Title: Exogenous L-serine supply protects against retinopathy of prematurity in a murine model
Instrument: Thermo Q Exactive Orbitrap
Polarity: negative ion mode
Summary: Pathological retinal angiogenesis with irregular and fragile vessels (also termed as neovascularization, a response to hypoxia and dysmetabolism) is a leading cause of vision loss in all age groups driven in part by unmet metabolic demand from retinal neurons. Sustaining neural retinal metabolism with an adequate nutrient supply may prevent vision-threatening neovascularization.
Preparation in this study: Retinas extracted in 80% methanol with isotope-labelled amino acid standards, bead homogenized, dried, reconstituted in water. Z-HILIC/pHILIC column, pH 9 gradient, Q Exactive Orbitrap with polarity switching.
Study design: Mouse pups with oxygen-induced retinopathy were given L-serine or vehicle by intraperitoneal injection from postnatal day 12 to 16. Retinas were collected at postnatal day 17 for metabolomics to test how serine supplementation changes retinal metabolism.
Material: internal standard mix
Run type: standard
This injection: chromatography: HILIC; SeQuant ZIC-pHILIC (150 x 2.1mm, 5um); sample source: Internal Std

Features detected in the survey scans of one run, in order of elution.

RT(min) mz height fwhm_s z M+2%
4.82 129.0316 1.3e4 48 - -
4.82 290.1147 1.1e4 9 - -
4.82 828.4662 1.1e4 8 - -
4.82 215.0561 1.1e4 8 - -
4.82 103.0387 9.4e3 12 - -
4.82 213.0960 8.8e3 17 - -
4.82 226.5575 8.0e3 16 - -
4.82 204.0514 7.9e3 7 - -
4.84 94.9625 2.4e4 39 - -
4.84 114.0183 2.2e4 87 - -
4.84 293.1259 8.3e3 14 - -
4.86 178.0801 1.9e4 98 - -
4.86 256.1193 1.7e4 10 - -
4.86 156.0301 1.5e4 17 - -
4.86 186.0851 1.4e4 23 - -
4.86 158.0583 1.3e4 21 - -
4.86 83.0431 1.2e4 25 - -
4.86 209.0818 1.1e4 9 - -
4.86 231.0874 9.0e3 10 - -
4.88 187.0975 2.3e4 30 - -
4.88 214.8314 1.6e4 63 - -
4.88 100.9843 1.4e4 29 - -
4.88 279.1101 1.1e4 18 - -
4.88 152.0008 1.0e4 14 - -
4.90 93.0275 1.7e4 82 - -
4.90 125.0535 1.2e4 34 - -
4.90 462.3573 1.0e4 9 - -
4.90 162.0531 1.0e4 8 - -
4.90 684.6548 7.6e3 7 - -
4.95 221.9998 1.2e4 20 - -
4.95 178.0971 1.2e4 18 - -
4.95 136.9899 1.2e4 22 - -
4.95 165.0179 8.8e3 14 - -
4.97 145.0141 1.0e4 41 - -
4.99 157.0586 1.1e4 8 - -
4.99 109.0029 9.7e3 12 - -
5.01 107.0151 3.4e4 9 - -
5.01 235.0724 1.5e4 44 - -
5.01 97.0031 1.2e4 20 - -
5.01 202.1084 9.3e3 27 - -
